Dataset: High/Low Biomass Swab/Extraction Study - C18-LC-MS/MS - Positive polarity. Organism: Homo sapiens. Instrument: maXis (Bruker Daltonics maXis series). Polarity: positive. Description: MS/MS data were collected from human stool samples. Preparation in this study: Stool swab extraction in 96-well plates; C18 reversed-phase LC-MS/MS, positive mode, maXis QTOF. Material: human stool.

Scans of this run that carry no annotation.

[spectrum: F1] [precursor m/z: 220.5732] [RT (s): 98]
mz|Abund
105.033|93
106.038|31
115.979|37
133.055|33
134.047|19
144.986|32
160.967|38
162.003|41
163.072|85
172.997|39
177.105|32
178.001|41
178.999|100
185.904|57
186.867|52
191.013|24
197.006|36
198.020|49
203.105|23
203.204|66
204.027|49
208.814|39
209.018|41
209.063|100
215.018|38
215.060|16
218.080|50
219.067|55
END

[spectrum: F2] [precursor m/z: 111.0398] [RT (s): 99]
mz|Abund
77.998|44
79.018|91
88.023|49
97.028|71
99.014|100
100.013|87
105.915|26
111.042|37
END

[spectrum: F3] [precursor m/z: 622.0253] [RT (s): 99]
mz|Abund
160.990|58
255.037|50
283.147|49
297.016|44
307.151|49
311.940|43
337.102|98
364.038|65
365.131|53
371.956|49
392.848|44
399.067|48
413.983|95
416.024|49
419.967|55
422.881|53
427.115|48
434.091|44
455.979|53
468.392|52
490.576|43
502.279|54
505.975|50
531.050|51
541.635|66
561.324|49
570.376|74
622.027|100
END

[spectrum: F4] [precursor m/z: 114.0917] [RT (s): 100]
mz|Abund
95.086|12
114.092|100
END

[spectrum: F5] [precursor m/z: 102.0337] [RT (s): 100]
mz|Abund
79.018|64
81.057|1
84.961|50
88.007|35
88.024|100
88.071|6
88.983|2
91.026|21
97.011|20
97.029|18
97.047|6
100.031|2
100.064|14
END

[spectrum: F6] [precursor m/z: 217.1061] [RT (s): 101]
mz|Abund
105.034|100
106.036|27
108.081|28
122.968|21
125.987|24
129.977|34
129.995|19
143.994|30
146.992|34
158.079|34
159.103|35
176.932|32
177.935|26
179.000|27
183.106|19
186.933|25
193.124|34
194.943|23
195.051|47
195.944|21
197.012|40
200.076|64
201.108|22
207.063|36
209.067|26
212.966|24
215.087|15
217.105|82
END

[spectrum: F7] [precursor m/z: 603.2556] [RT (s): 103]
mz|Abund
149.131|32
152.078|41
160.985|30
177.132|29
201.973|26
256.022|36
256.891|32
259.098|26
259.934|35
262.108|26
273.055|41
292.170|34
314.061|32
337.108|33
365.134|100
366.147|36
366.184|32
432.059|28
464.081|34
466.667|35
478.218|37
495.953|29
512.611|30
512.854|39
513.309|34
575.081|27
577.195|31
600.053|27
END

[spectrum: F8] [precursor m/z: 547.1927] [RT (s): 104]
mz|Abund
105.031|14
164.980|14
168.038|21
190.963|15
234.072|16
235.054|15
291.019|17
327.855|17
337.106|100
338.108|42
349.104|15
359.085|15
359.131|19
362.961|15
374.002|16
376.016|16
406.837|16
416.798|24
418.671|20
419.090|20
420.023|20
425.932|15
448.828|16
452.073|17
472.933|16
487.120|15
489.505|17
526.993|19
END

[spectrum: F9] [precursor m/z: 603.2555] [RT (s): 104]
mz|Abund
133.096|27
147.050|29
149.058|19
229.066|18
261.116|32
261.150|35
262.112|25
279.034|23
297.911|19
337.105|45
343.083|24
344.059|18
359.236|24
364.960|35
365.135|100
366.154|38
367.136|22
368.425|25
403.120|24
416.064|26
417.082|26
452.830|23
462.117|27
496.573|21
513.980|19
560.056|21
564.734|27
601.198|20
END

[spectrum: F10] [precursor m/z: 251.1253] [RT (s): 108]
mz|Abund
105.035|69
115.050|78
125.120|80
145.046|50
147.125|100
163.024|61
166.046|86
171.111|53
175.943|94
179.007|77
192.975|92
193.055|83
195.983|78
196.133|81
197.006|77
204.018|83
209.033|66
210.103|81
211.018|66
214.015|77
215.028|73
218.953|77
220.029|56
226.947|56
228.985|70
230.066|75
232.076|88
247.220|53
END

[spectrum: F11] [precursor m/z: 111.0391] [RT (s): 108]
mz|Abund
87.004|62
88.023|60
89.006|18
91.028|26
96.012|16
97.029|100
99.014|49
100.027|33
100.048|6
102.993|27
106.017|29
106.034|32
END

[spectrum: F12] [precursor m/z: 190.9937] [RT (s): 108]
mz|Abund
81.055|17
87.043|21
98.956|21
105.979|21
119.046|15
121.976|17
125.984|31
126.042|19
126.962|18
128.014|15
130.086|17
136.945|15
139.984|16
140.985|19
143.992|14
145.027|15
149.966|35
151.946|15
154.078|16
167.935|15
167.978|100
169.891|17
169.966|14
172.096|19
174.958|14
174.987|14
183.066|17
187.079|16
END

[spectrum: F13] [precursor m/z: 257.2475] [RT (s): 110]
mz|Abund
83.046|36
89.056|30
91.053|29
103.078|31
105.047|27
105.072|45
115.075|55
139.053|50
163.070|32
164.082|37
171.007|43
172.098|28
181.086|39
195.123|28
197.050|31
197.095|30
197.117|26
204.146|44
207.139|35
223.132|37
227.072|39
228.059|41
231.020|29
239.149|100
239.990|40
240.150|26
245.083|34
257.251|68
END

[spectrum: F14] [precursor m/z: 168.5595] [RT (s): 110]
mz|Abund
85.890|24
98.971|32
102.019|29
105.035|58
110.013|40
116.961|37
118.959|30
124.046|23
124.991|43
125.987|35
126.948|100
127.951|11
133.052|44
133.982|26
139.993|40
144.965|30
145.036|50
145.962|32
148.062|34
149.968|95
149.996|34
151.033|41
151.963|37
154.070|38
157.051|48
160.891|34
165.995|58
167.014|31
END

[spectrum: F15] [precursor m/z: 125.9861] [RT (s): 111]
mz|Abund
80.994|25
84.960|100
105.031|16
105.976|16
121.933|18
124.046|17
END

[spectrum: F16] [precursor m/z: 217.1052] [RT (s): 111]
mz|Abund
97.072|13
101.979|16
105.036|100
143.994|17
155.136|19
158.077|19
160.996|20
161.994|19
172.944|21
176.938|24
177.081|20
179.005|24
181.094|14
182.082|18
183.095|17
190.962|16
191.115|21
194.939|29
195.047|26
195.079|2
197.010|24
198.059|24
198.952|16
200.076|14
204.049|22
215.031|13
217.104|81
END

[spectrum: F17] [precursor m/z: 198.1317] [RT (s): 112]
mz|Abund
105.029|34
106.036|35
106.064|30
106.992|30
113.958|32
119.066|26
137.061|41
140.990|13
151.040|46
153.036|6
156.961|36
158.965|26
160.992|23
161.141|45
162.925|18
163.111|27
167.042|100
174.057|46
179.066|36
179.090|29
180.970|28
181.091|30
182.155|9
191.027|30
195.046|38
195.073|17
END

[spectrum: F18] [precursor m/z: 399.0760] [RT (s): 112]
mz|Abund
105.031|56
106.036|66
160.985|46
179.001|78
181.011|69
209.064|48
216.064|43
221.008|43
225.111|100
228.047|93
236.908|47
241.146|48
243.083|61
249.040|53
296.064|47
297.040|53
331.213|55
335.120|52
337.105|44
338.085|54
341.012|48
343.057|49
356.952|54
370.090|54
372.178|44
372.224|47
377.254|71
399.075|61
END

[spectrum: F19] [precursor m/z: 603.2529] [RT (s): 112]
mz|Abund
197.022|33
221.803|45
261.106|52
262.111|39
263.956|36
268.204|32
285.057|36
288.900|39
295.197|36
337.106|44
364.045|48
365.139|100
365.182|37
366.139|57
408.057|33
409.045|34
413.201|36
418.980|46
481.445|59
511.971|55
519.466|36
525.201|45
529.126|33
544.349|34
558.049|38
563.274|34
565.045|35
584.083|38
END

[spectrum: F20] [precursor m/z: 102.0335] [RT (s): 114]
mz|Abund
79.017|38
80.089|12
82.023|22
84.959|35
88.022|100
88.080|7
90.926|9
91.026|20
97.029|62
100.035|18
102.037|20
END

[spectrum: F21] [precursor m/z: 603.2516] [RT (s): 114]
mz|Abund
163.073|19
183.101|20
261.106|19
265.017|17
291.121|17
291.162|17
301.063|19
328.230|23
335.087|16
337.108|34
359.994|15
365.141|100
365.721|16
366.142|27
367.144|14
372.006|15
389.042|15
411.063|23
417.095|14
441.024|17
444.006|17
455.054|18
484.045|13
510.075|16
541.034|15
557.036|14
561.997|15
582.936|22
END

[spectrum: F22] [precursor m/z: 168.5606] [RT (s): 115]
mz|Abund
97.993|62
105.033|47
105.977|51
114.069|32
115.979|37
116.966|38
125.984|28
126.957|48
127.947|38
128.019|43
129.022|59
139.049|51
139.981|100
141.004|73
141.136|38
141.983|49
144.960|41
145.029|41
146.030|45
147.028|50
149.972|43
151.965|44
154.980|83
157.089|61
158.034|62
158.089|50
160.997|44
166.052|70
END

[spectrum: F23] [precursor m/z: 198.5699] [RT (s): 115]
mz|Abund
84.055|54
91.055|24
105.033|100
106.040|61
107.047|73
116.979|75
119.061|67
128.016|68
138.915|72
139.988|75
140.066|38
149.031|86
153.955|75
155.018|70
155.855|48
158.002|68
158.965|57
174.861|56
175.972|48
180.001|52
181.014|47
181.083|52
185.812|66
185.931|29
191.052|70
196.128|71
END

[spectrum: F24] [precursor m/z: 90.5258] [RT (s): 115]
mz|Abund
79.016|100
88.023|62
88.078|28
END

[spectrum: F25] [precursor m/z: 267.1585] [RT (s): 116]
mz|Abund
95.086|61
98.952|55
101.063|86
107.089|76
109.065|62
136.910|67
149.098|96
164.967|76
183.036|71
186.053|100
186.104|62
209.120|64
225.034|38
226.052|24
227.006|38
230.277|23
245.046|70
247.104|68
250.158|62
257.880|58
END

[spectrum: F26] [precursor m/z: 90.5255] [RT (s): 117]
mz|Abund
78.988|38
79.016|57
88.022|100
END

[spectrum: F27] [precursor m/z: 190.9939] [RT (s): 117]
mz|Abund
84.962|20
100.036|19
103.958|22
116.964|16
121.061|17
121.973|21
122.857|17
125.986|16
130.084|23
131.089|25
139.981|17
144.063|22
145.010|18
146.027|16
148.965|16
149.963|47
150.952|20
154.970|19
162.005|23
163.045|17
166.979|24
167.977|100
168.000|25
173.046|17
178.086|25
179.063|23
179.985|20
183.957|17
END

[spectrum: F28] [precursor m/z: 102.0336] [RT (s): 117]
mz|Abund
79.017|43
79.114|11
84.959|14
88.024|100
90.050|16
93.056|15
93.905|12
97.013|12
97.029|61
END

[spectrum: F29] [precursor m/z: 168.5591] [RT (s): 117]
mz|Abund
77.039|32
86.967|34
87.068|46
105.035|25
109.067|33
109.926|38
110.977|28
121.101|31
122.937|20
125.986|30
126.948|48
126.986|27
137.989|34
139.075|34
140.994|5
142.842|20
144.960|100
149.966|37
151.074|29
151.091|31
153.986|46
156.195|7
167.047|32
END

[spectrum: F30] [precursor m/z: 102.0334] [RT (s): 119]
mz|Abund
78.893|14
79.020|31
82.026|15
82.069|5
84.959|35
88.023|100
89.122|4
90.037|2
91.028|23
97.027|17
97.125|4
100.031|14
END

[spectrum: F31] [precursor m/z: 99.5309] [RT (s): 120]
mz|Abund
88.020|47
88.998|42
91.024|52
97.027|100
END

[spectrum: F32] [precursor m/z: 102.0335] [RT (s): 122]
mz|Abund
79.017|100
84.961|31
88.023|91
90.914|7
91.027|21
97.029|17
100.027|6
END

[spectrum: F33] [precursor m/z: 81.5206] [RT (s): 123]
mz|Abund
79.015|100
END

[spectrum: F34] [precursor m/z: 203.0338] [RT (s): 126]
mz|Abund
84.962|58
95.086|38
105.031|89
128.938|48
130.091|55
141.046|45
143.080|38
143.996|100
144.102|51
145.005|53
149.024|46
154.001|37
155.967|34
156.101|61
159.033|41
160.967|39
161.927|48
162.011|70
165.972|33
168.007|47
174.023|30
180.022|50
181.035|66
181.954|44
182.037|50
184.138|34
185.048|44
186.954|59
END

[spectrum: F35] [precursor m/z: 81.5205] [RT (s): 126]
mz|Abund
79.018|100
END

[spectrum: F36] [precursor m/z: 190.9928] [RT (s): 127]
mz|Abund
88.078|19
105.033|21
105.960|19
110.064|23
117.964|19
121.969|18
124.030|26
125.983|39
126.964|22
126.988|19
130.085|38
131.071|25
132.104|20
135.113|18
138.990|17
139.983|22
140.985|22
141.046|19
149.954|21
149.971|22
154.968|19
166.982|30
167.977|100
168.976|24
168.993|20
173.080|20
178.139|20
187.115|19
END

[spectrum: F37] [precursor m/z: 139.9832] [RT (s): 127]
mz|Abund
79.054|24
82.028|32
97.064|26
100.911|21
106.030|28
109.032|26
116.965|48
120.976|16
121.970|50
123.966|22
124.039|14
137.045|32
139.982|100
END

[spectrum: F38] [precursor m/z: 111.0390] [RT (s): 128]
mz|Abund
78.903|37
87.001|25
88.022|100
90.007|75
95.974|84
97.029|68
99.013|63
100.029|70
106.032|87
109.032|91
END

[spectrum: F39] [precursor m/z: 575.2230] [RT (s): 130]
mz|Abund
81.037|18
116.844|23
233.081|18
241.100|16
261.110|59
283.033|14
337.106|84
338.111|22
339.113|13
365.086|21
365.139|100
366.141|26
367.128|23
390.196|19
393.975|16
394.915|21
424.083|14
432.936|14
445.020|17
446.972|15
467.483|21
486.085|14
488.033|16
503.000|14
507.057|15
511.176|14
535.604|14
541.570|18
END

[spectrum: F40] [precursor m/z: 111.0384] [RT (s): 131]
mz|Abund
79.016|19
86.041|4
87.003|43
88.021|100
91.030|24
91.051|4
96.013|26
97.011|15
97.026|47
97.936|12
98.091|9
99.013|80
99.883|5
100.015|13
108.021|17
109.040|19
END

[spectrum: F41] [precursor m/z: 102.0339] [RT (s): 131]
mz|Abund
75.009|10
79.018|85
82.021|8
84.959|15
88.023|100
89.869|1
90.908|5
91.026|15
97.029|17
100.031|45
END

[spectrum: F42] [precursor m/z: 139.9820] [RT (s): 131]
mz|Abund
80.942|37
82.027|32
88.069|6
95.049|27
97.031|43
97.062|29
98.958|29
99.078|32
100.989|22
115.943|31
116.969|34
117.037|40
118.050|37
118.983|32
120.976|25
121.970|36
123.078|24
124.966|8
125.055|19
125.973|26
137.000|15
139.982|100
END

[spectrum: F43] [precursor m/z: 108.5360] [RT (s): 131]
mz|Abund
88.011|62
89.028|100
96.011|79
97.029|67
98.014|38
END

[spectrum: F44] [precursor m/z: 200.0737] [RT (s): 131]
mz|Abund
91.054|74
92.059|50
97.064|30
109.067|37
115.921|22
125.951|32
128.949|32
141.087|30
146.020|31
148.083|37
155.015|100
158.044|31
159.974|42
163.978|33
167.971|36
169.963|35
172.075|23
173.009|19
175.977|30
176.933|33
177.982|26
178.975|25
181.053|19
181.118|30
181.988|40
183.090|38
188.051|29
200.072|72
END

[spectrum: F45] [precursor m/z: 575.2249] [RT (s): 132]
mz|Abund
105.033|22
163.075|15
164.082|12
261.117|25
276.109|19
301.101|14
336.909|14
337.104|100
338.112|33
342.155|16
365.137|91
365.975|15
366.137|42
393.995|12
395.057|15
400.163|12
407.049|14
427.073|12
428.093|12
449.435|14
450.768|13
469.123|15
496.959|21
511.459|14
514.323|13
528.308|13
533.320|16
572.790|12
END

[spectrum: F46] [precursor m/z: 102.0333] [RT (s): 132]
mz|Abund
79.017|62
84.958|25
88.023|100
97.029|25
END

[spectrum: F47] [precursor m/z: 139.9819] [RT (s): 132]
mz|Abund
80.949|29
82.024|29
97.064|27
97.989|26
100.090|2
108.029|22
115.969|9
116.964|19
118.942|22
121.039|30
121.971|26
122.974|25
126.964|23
139.981|100
END

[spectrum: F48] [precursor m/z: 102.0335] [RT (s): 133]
mz|Abund
79.019|100
79.064|3
79.085|5
84.959|8
85.028|4
88.023|96
88.063|3
89.952|6
90.924|6
91.028|13
91.964|3
97.026|55
100.007|3
100.027|13
END

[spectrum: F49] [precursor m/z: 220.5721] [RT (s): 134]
mz|Abund
105.033|80
115.080|49
131.010|55
132.972|48
133.087|68
134.960|39
143.990|45
146.080|54
157.992|40
160.990|32
163.075|51
174.974|31
178.999|56
179.993|33
182.004|48
185.075|43
189.053|63
191.087|52
197.017|43
198.014|54
198.953|58
202.103|93
204.135|48
209.069|100
215.024|32
216.032|57
218.068|42
218.970|39
END

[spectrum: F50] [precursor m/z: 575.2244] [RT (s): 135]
mz|Abund
105.029|11
110.070|15
160.111|25
233.077|12
246.917|12
261.111|21
262.975|21
263.030|11
317.208|14
335.746|12
337.104|80
338.106|15
349.792|17
355.231|11
357.227|11
365.134|100
366.133|54
375.045|17
393.009|12
399.067|13
404.138|13
413.262|13
436.189|14
439.138|12
486.475|14
496.095|16
551.078|11
565.930|12
END

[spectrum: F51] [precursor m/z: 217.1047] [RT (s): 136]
mz|Abund
99.047|31
105.031|59
105.053|28
108.033|24
123.081|26
137.096|24
144.083|26
158.079|28
160.995|28
171.041|32
172.098|25
174.987|27
179.002|32
180.009|24
180.049|27
180.116|34
183.099|47
186.938|25
193.019|29
195.050|26
197.010|30
197.036|30
203.023|25
204.057|41
206.065|32
215.024|26
215.092|25
217.105|100
END
